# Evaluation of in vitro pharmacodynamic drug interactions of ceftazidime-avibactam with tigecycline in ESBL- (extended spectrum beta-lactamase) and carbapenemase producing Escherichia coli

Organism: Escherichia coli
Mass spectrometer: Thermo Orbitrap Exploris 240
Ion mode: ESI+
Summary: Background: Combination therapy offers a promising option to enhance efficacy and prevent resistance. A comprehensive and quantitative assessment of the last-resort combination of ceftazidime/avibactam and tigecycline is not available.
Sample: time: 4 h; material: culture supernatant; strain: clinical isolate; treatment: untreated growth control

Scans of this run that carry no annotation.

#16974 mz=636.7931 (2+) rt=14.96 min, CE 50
[[143.0813, 28] [171.0758, 33] [199.0715, 23] [228.3759, 48] [228.4286, 100] [228.4439, 50]]

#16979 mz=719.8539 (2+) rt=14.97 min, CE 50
[[171.0773, 25] [198.2616, 11] [228.4178, 100] [541.2515, 14] [626.2899, 29] [719.8579, 94] [727.4066, 12] [984.4461, 15]]

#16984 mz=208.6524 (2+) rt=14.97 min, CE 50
[[53.0001, 7] [70.0649, 33] [84.0446, 11] [84.0806, 31] [181.0968, 10] [228.4176, 100] [345.8282, 6]]

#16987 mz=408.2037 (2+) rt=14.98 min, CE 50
[[114.4366, 6] [125.4004, 6] [129.1045, 6] [228.4174, 100]]

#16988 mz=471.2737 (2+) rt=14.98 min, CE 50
[[100.0014, 6] [110.0714, 9] [129.1019, 8] [173.1281, 10] [201.1960, 5] [228.3953, 22] [228.4267, 100]]

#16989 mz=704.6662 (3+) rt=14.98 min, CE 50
[[157.2840, 37] [171.0773, 44] [179.3701, 42] [216.9167, 36] [228.4074, 100] [464.8270, 35] [683.3362, 70] [704.6755, 72]]

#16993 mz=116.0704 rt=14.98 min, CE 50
[[70.0650, 100] [116.0704, 21]]

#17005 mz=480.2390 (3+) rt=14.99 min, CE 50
[[173.7627, 43] [180.6000, 48] [223.4102, 44] [228.4063, 100] [336.8675, 43] [696.3751, 46] [972.2281, 49] [1200.2172, 46] [1233.9075, 53]]

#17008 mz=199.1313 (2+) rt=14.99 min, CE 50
[[52.3082, 17] [69.0698, 23] [69.3640, 13] [72.0807, 14] [84.0805, 73] [86.0962, 100] [110.0710, 78] [156.0763, 46] [228.4172, 100] [267.3592, 14]]

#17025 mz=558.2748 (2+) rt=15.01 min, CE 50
[[138.0294, 18] [209.5747, 19] [228.4038, 100] [228.4350, 51] [795.0671, 20]]

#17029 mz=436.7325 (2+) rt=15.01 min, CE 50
[[101.0706, 22] [101.6579, 14] [125.7787, 16] [129.1021, 77] [143.0819, 17] [228.4237, 100] [331.2091, 21] [372.7058, 28] [446.2354, 40] [631.3493, 24]]

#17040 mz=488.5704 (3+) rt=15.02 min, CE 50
[[199.2313, 16] [228.4021, 100] [228.4342, 87] [552.4168, 19] [801.4211, 17] [1094.5311, 20] [1149.4716, 19]]

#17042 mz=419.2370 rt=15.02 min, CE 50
[[70.0652, 54] [91.8829, 45] [178.0577, 95] [282.1801, 100]]

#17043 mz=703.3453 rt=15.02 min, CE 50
[[86.0600, 17] [113.6501, 12] [149.3019, 11] [228.4172, 100] [361.3309, 13] [407.0464, 12]]

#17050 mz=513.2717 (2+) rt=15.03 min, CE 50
[[116.2458, 13] [123.2413, 13] [129.1024, 40] [131.6091, 12] [228.4170, 100] [643.6184, 14]]

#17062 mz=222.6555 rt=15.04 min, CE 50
[[52.7444, 32] [53.5854, 35] [60.0557, 35] [70.0651, 100] [76.3650, 32] [86.0963, 56] [182.4903, 39]]

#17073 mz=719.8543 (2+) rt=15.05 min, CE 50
[[228.4197, 100] [234.3862, 57] [462.1062, 44] [719.8541, 65] [794.1472, 46] [1107.8922, 49]]

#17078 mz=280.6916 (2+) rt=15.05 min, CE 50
[[72.0808, 43] [84.0806, 26] [116.0715, 12] [116.1070, 11] [122.0818, 12] [129.1023, 27] [134.0809, 50] [228.4176, 100] [480.4011, 14] [546.5765, 12]]

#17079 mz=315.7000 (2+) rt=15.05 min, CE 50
[[70.0649, 8] [72.0807, 34] [84.0806, 100] [87.5699, 6] [129.1020, 11] [175.1189, 7] [201.1229, 8] [228.3999, 21] [228.4323, 31] [502.2978, 11]]

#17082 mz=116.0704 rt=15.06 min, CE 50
[[70.0650, 100] [116.0705, 22]]

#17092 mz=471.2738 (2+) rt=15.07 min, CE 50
[[110.0711, 47] [129.1027, 40] [129.3934, 28] [173.1291, 27] [178.1322, 26] [188.7559, 25] [228.4159, 100] [382.5854, 26] [435.7551, 26] [702.4634, 31]]

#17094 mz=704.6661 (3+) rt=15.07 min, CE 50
[[219.0926, 14] [228.3985, 29] [228.4289, 100] [250.1247, 18] [684.0048, 19] [724.7225, 18] [1106.0664, 17] [1565.1094, 16]]

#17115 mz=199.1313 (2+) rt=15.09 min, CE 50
[[64.0182, 20] [65.1826, 18] [69.0701, 25] [73.4733, 23] [84.0808, 59] [86.0965, 100] [87.9858, 19] [110.0713, 47] [156.0767, 32] [186.3034, 19]]

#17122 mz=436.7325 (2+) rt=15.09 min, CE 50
[[101.0707, 41] [116.0716, 27] [129.1023, 100] [130.7337, 34] [155.7467, 25] [228.4013, 38] [228.4304, 64] [331.2085, 44] [372.7039, 36] [446.2352, 43]]

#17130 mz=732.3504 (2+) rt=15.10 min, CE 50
[[153.7303, 34] [173.8072, 31] [217.1137, 30] [228.4142, 100] [358.0613, 33] [582.2864, 45] [732.3550, 97] [1023.7238, 35] [1244.5326, 38]]

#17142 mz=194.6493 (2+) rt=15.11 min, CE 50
[[76.2330, 8] [84.0808, 100] [86.0961, 16] [106.5205, 9] [125.1457, 9] [130.0864, 16] [135.5238, 8] [147.1130, 15] [228.4172, 65] [323.5799, 9]]

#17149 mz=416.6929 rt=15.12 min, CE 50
[[63.0130, 35] [70.0650, 58] [84.0808, 100] [88.0207, 34] [103.0008, 37] [129.1023, 48] [166.0749, 33] [177.0112, 36] [291.3340, 33] [404.1483, 37]]

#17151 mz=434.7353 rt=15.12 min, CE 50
[[70.0651, 100] [84.0806, 37] [129.1031, 16] [237.8508, 17]]

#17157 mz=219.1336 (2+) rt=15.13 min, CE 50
[[56.0494, 24] [60.0443, 64] [72.0809, 47] [74.0598, 100] [86.0964, 65] [107.6969, 17] [132.1018, 27] [173.1274, 29] [228.4300, 30] [360.9410, 23]]

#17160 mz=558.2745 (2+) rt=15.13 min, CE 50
[[129.1027, 15] [129.9789, 8] [228.4075, 100] [228.4388, 26] [354.1582, 8] [581.4570, 9]]

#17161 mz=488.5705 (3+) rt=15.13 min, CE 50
[[154.5890, 13] [228.4176, 100] [265.9094, 13] [368.4330, 13] [500.8372, 15] [851.8549, 14] [1150.1836, 17]]

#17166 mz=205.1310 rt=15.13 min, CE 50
[[56.0494, 3] [57.0529, 3] [60.0441, 2] [72.0805, 2] [84.0806, 81] [85.0839, 100] [130.1050, 3] [188.1109, 8]]

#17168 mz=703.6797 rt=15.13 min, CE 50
[[84.0807, 83] [86.0597, 100] [166.0431, 71] [330.7944, 84] [414.8886, 72]]

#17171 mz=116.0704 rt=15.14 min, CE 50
[[70.0650, 100] [116.0704, 21]]

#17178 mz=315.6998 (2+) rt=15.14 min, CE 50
[[70.0652, 12] [72.0806, 38] [84.0807, 100] [85.0840, 7] [94.7661, 6] [129.1025, 8] [175.1182, 12] [228.4234, 35] [373.2560, 7] [502.2954, 10]]

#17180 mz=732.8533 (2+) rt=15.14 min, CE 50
[[181.5439, 7] [228.4173, 100] [360.3174, 6] [420.5006, 5] [519.9033, 6] [582.2996, 11] [732.8593, 16] [819.1354, 6]]

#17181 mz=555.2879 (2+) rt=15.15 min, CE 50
[[129.1022, 100] [213.6982, 50] [228.4203, 96] [313.2234, 45] [425.1987, 48] [862.8919, 54] [944.7104, 60] [1082.0554, 56]]

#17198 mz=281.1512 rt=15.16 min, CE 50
[[104.0709, 37] [122.0806, 36] [134.0813, 100] [136.0761, 38]]

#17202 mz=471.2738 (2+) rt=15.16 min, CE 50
[[110.0712, 51] [129.1026, 46] [173.1302, 39] [208.8882, 30] [213.6049, 27] [228.4178, 100] [496.1430, 25]]

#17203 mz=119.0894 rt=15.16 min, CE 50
[[72.0807, 29] [73.0841, 100] [91.8632, 27] [103.0544, 34]]

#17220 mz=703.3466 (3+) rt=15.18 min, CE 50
[[161.4196, 25] [228.4079, 100] [228.4389, 44] [316.1429, 27] [373.3117, 25] [379.2980, 25] [629.8325, 26] [644.3107, 25] [703.3467, 47] [2073.2129, 36]]

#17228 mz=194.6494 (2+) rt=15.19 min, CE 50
[[56.0498, 4] [70.0653, 6] [84.0807, 100] [86.0963, 47] [129.1026, 13] [130.0860, 7] [157.0748, 4] [228.4060, 27] [228.4382, 11] [347.4955, 5]]

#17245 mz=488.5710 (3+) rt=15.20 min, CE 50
[[150.5845, 34] [162.5875, 35] [205.4761, 31] [228.4225, 100] [269.5938, 34] [376.6662, 31] [508.3188, 34]]

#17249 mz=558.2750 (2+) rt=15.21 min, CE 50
[[120.5389, 19] [129.1024, 32] [138.4509, 17] [139.5699, 19] [170.6253, 19] [207.6679, 17] [228.4174, 100]]

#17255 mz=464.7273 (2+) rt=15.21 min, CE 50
[[141.0661, 27] [159.0779, 32] [228.3666, 28] [228.4280, 100] [492.3078, 30] [627.8545, 32]]

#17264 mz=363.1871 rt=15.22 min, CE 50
[[54.6442, 9] [84.0808, 100] [94.6607, 11] [129.1020, 61] [166.4057, 9] [202.9305, 9] [228.3971, 34] [228.4288, 81]]

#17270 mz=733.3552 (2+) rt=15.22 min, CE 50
[[171.0766, 8] [228.4175, 100] [439.7729, 6] [582.7999, 20] [640.3240, 6] [733.3582, 16] [967.7683, 7]]

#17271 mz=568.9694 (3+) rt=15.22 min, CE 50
[[228.4019, 100] [228.4345, 83] [322.2798, 24] [389.3967, 23] [433.8639, 25] [1152.0034, 27]]

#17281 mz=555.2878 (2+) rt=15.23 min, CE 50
[[129.1021, 20] [171.0770, 15] [226.1538, 12] [228.4176, 100] [555.2888, 14] [613.3026, 22] [641.3109, 14] [767.4067, 13] [781.3889, 15] [866.4207, 15]]

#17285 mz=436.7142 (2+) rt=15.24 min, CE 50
[[109.2648, 22] [129.1027, 22] [131.1914, 22] [157.2738, 22] [228.4206, 100] [243.1669, 22] [353.3154, 24] [407.7832, 26] [511.8921, 24] [682.0827, 25]]

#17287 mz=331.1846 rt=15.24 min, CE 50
[[70.0651, 55] [81.9525, 40] [82.0650, 100] [84.0807, 67] [100.0751, 44] [128.0704, 90] [163.9854, 40]]

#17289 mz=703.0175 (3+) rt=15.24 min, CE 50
[[172.7991, 15] [184.4574, 14] [222.0412, 14] [228.4251, 100] [229.2635, 14] [239.3870, 17] [1110.3706, 14] [1295.3995, 16] [1392.8755, 15] [1909.1270, 16]]

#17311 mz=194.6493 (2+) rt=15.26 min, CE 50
[[84.0806, 100] [86.0963, 49] [129.1021, 17] [130.0864, 8] [147.1126, 4] [161.4606, 3] [169.4062, 3] [228.4218, 8] [234.7548, 3] [272.5634, 3]]

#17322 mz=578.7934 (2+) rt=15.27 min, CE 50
[[222.8819, 7] [228.4102, 100] [278.6549, 7]]

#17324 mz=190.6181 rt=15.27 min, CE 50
[[84.0806, 100] [110.0713, 49] [144.9959, 13] [156.0762, 27]]

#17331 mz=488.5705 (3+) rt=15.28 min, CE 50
[[152.0348, 14] [165.4950, 18] [197.1023, 21] [228.4075, 100] [228.4394, 33] [238.5188, 17] [536.5234, 17] [582.2968, 15]]

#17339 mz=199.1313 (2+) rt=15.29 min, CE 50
[[59.9258, 12] [84.0805, 79] [85.2421, 11] [86.0965, 27] [94.0211, 11] [110.0713, 44] [156.0772, 32] [228.3981, 46] [228.4303, 100] [275.6035, 13]]

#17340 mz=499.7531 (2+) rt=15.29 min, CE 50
[[228.4240, 100] [485.7125, 11] [914.5476, 14] [955.4534, 13]]

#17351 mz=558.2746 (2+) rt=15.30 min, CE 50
[[125.3046, 39] [129.1027, 100] [201.2743, 32] [219.6104, 34] [228.4025, 51] [228.4285, 54] [238.6487, 41]]

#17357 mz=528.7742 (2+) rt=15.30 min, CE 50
[[127.0864, 19] [129.1025, 43] [168.1561, 17] [210.3894, 16] [228.4086, 100] [288.9301, 21] [347.8496, 20] [357.8749, 19] [630.4870, 20]]

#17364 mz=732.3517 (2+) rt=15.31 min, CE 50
[[152.0827, 12] [155.0820, 12] [169.1447, 12] [171.0768, 15] [228.4172, 100] [475.8908, 11] [582.2964, 25] [732.3536, 86] [950.4762, 19] [1131.0338, 13]]

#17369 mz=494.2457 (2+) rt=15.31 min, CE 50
[[116.0701, 7] [129.1021, 16] [154.8038, 7] [172.4263, 6] [175.1196, 7] [228.4117, 100] [432.2148, 10] [451.1563, 6] [730.3836, 14] [730.8225, 7]]

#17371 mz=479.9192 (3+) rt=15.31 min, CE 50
[[158.5241, 14] [228.4173, 100] [445.3895, 14] [545.3259, 15] [1258.9292, 14] [1287.5016, 13]]

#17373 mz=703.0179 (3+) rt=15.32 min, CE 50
[[228.4262, 100] [703.0138, 49] [801.3987, 37] [850.1973, 40]]

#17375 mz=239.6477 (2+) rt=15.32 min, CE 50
[[62.2361, 18] [70.0649, 100] [83.1337, 19] [106.1440, 20] [110.5361, 17] [120.0805, 26] [130.7955, 20] [228.4231, 47] [229.7311, 21]]

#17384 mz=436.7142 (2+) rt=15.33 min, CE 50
[[94.5730, 12] [100.1039, 16] [129.1024, 16] [137.8871, 13] [173.7212, 13] [228.4168, 100] [259.9900, 14] [350.5373, 11] [473.6827, 12] [473.7931, 13]]

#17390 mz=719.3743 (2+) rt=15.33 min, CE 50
[[167.4440, 6] [176.3793, 5] [181.7482, 6] [228.3916, 7] [228.4171, 100] [499.6921, 6] [634.3218, 14] [937.5614, 7]]

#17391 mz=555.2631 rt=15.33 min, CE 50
[[70.0650, 100] [84.0807, 10] [86.0599, 19] [469.1496, 8]]

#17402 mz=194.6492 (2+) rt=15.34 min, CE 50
[[70.0649, 31] [84.0806, 96] [86.0965, 46] [133.8801, 16] [228.3986, 34] [228.4294, 100] [368.0254, 19]]

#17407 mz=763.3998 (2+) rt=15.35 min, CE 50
[[152.7591, 5] [209.2967, 5] [228.4175, 100] [228.5951, 5] [1247.5215, 5]]

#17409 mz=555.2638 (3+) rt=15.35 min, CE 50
[[168.4007, 10] [187.1088, 10] [228.4010, 90] [228.4331, 100] [458.1543, 11] [593.3997, 9] [605.7856, 14] [621.0658, 12] [1196.0740, 10] [1662.5552, 10]]

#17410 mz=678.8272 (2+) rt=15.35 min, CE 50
[[187.1073, 40] [228.3296, 30] [228.3990, 100] [228.4377, 61] [228.4543, 92] [498.8471, 31] [1029.1851, 42]]

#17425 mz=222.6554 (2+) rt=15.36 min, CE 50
[[53.7169, 16] [60.0556, 30] [69.0702, 22] [70.0650, 100] [86.0964, 99] [150.4516, 16] [175.1195, 38] [228.4079, 93] [314.1950, 20] [409.2638, 15]]

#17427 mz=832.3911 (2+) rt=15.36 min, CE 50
[[228.3564, 14] [228.4191, 100] [228.4807, 18] [495.7317, 14] [832.3922, 74] [1403.6670, 16]]

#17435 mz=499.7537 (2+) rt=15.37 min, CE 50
[[115.0866, 48] [126.0910, 29] [127.0863, 60] [128.0708, 67] [185.7701, 32] [228.4179, 100] [418.1202, 33] [611.0445, 32]]

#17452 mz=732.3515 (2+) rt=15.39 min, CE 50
[[171.0774, 22] [228.3983, 27] [228.4292, 73] [477.1367, 14] [582.2982, 52] [582.7963, 19] [639.8107, 20] [732.3505, 100] [841.4567, 15] [950.4675, 18]]

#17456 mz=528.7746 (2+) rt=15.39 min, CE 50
[[127.0862, 18] [129.1022, 64] [179.8402, 15] [185.5702, 17] [187.1072, 23] [213.1080, 18] [228.4094, 100] [520.0143, 17] [540.5702, 19]]

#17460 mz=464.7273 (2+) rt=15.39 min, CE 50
[[115.0380, 21] [130.8895, 25] [131.0117, 25] [183.9643, 26] [190.7841, 23] [228.3992, 43] [228.4296, 100] [395.2938, 27] [457.2878, 38] [462.4088, 29]]

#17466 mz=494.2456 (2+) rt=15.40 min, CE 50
[[129.0656, 18] [129.1023, 35] [186.1235, 14] [228.4103, 100] [228.6060, 9] [399.9977, 8] [617.3396, 14] [730.3874, 21] [830.3672, 10] [876.3338, 11]]

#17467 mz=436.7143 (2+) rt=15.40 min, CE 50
[[115.0864, 16] [127.0871, 19] [129.1019, 29] [130.0868, 18] [147.1122, 18] [228.4175, 100] [501.2052, 36] [601.2690, 18] [629.2604, 38] [798.2267, 16]]

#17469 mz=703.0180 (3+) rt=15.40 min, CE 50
[[155.0821, 16] [197.1036, 15] [228.4267, 56] [667.3402, 17] [703.0162, 100] [727.4792, 16] [752.8956, 14]]

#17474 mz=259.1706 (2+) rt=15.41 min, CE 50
[[67.1223, 4] [70.0650, 9] [84.0443, 7] [84.0807, 100] [85.0838, 4] [86.0965, 14] [129.1023, 12] [130.0864, 5] [147.1131, 4] [228.4237, 52]]

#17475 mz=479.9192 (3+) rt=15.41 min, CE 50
[[228.4221, 100] [439.6285, 30]]

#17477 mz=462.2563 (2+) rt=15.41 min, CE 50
[[127.0866, 92] [169.1095, 83] [224.9951, 49] [228.4007, 90] [228.4279, 98] [244.1664, 48] [331.0016, 47] [455.2364, 100] [534.3051, 44] [836.2294, 46]]

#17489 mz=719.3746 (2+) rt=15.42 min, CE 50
[[192.0992, 14] [194.5153, 14] [228.4247, 100] [437.7866, 16] [438.9095, 15] [462.9090, 14] [505.9020, 15] [626.3016, 15] [634.3176, 21] [1406.3954, 17]]

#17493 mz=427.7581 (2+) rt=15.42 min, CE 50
[[93.9718, 15] [110.0715, 48] [172.7119, 16] [185.1558, 15] [228.4179, 100] [251.4245, 13] [257.6563, 15]]

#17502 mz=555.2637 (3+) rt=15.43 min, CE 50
[[159.0586, 23] [179.5340, 18] [187.1078, 38] [228.4004, 73] [228.4327, 100] [605.7839, 46] [698.3249, 27] [739.3498, 26] [1334.3853, 20] [1476.5358, 21]]

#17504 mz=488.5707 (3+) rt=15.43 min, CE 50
[[167.9654, 8] [228.4174, 100] [582.3024, 10] [640.3128, 14] [683.3346, 12] [1094.5282, 11]]

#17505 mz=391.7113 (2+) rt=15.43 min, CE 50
[[84.0804, 56] [110.0711, 36] [133.8626, 7] [203.1803, 6] [228.3955, 26] [228.4273, 100] [345.9843, 6]]

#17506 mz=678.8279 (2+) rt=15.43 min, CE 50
[[155.0813, 30] [187.1079, 55] [228.3996, 34] [228.4246, 100]]

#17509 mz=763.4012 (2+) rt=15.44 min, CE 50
[[228.3957, 36] [228.4273, 100] [289.9821, 16] [446.7523, 17] [614.9559, 18] [661.3669, 19]]

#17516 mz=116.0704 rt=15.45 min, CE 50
[[70.0650, 100] [116.0705, 21]]

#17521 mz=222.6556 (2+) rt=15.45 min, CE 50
[[60.0556, 19] [70.0651, 100] [82.3033, 13] [86.0964, 38] [112.0872, 14] [166.1137, 26] [175.1190, 16] [228.4009, 70] [228.4331, 78] [398.3919, 12]]

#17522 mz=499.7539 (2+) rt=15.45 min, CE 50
[[113.8433, 23] [115.0859, 30] [127.0871, 40] [148.2496, 23] [164.7707, 24] [228.4021, 100] [228.4337, 80] [241.2339, 21] [645.3251, 34] [651.7981, 25]]

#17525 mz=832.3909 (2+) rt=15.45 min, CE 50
[[171.0774, 18] [197.1039, 14] [228.4059, 28] [257.7749, 13] [425.7488, 14] [698.3181, 21] [832.3964, 100] [883.3849, 15]]

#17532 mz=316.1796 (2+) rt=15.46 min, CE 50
[[70.0651, 52] [72.0807, 50] [84.0807, 100] [129.1022, 57] [175.1176, 14] [228.4265, 38] [260.3417, 12] [318.5799, 12] [327.7281, 12] [592.0598, 14]]

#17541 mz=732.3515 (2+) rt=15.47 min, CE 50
[[151.1467, 16] [155.6865, 17] [196.3528, 16] [227.2261, 16] [228.4283, 100] [582.3007, 65] [670.7718, 19] [732.3578, 70] [774.8880, 18] [950.4704, 22]]

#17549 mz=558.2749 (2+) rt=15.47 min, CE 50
[[129.0652, 26] [129.1021, 48] [228.2975, 22] [228.3451, 17] [228.4185, 100] [365.6971, 21] [388.0994, 19] [569.4878, 19] [585.8513, 20] [973.3371, 22]]

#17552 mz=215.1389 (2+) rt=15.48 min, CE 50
[[70.0650, 100] [72.0807, 3] [215.1402, 5] [228.4173, 10]]

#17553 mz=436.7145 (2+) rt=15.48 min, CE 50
[[129.0644, 5] [129.1022, 10] [228.3948, 15] [228.4251, 100] [244.1653, 5] [329.1545, 7] [372.2232, 5] [501.2050, 12] [629.2660, 20] [783.5590, 6]]
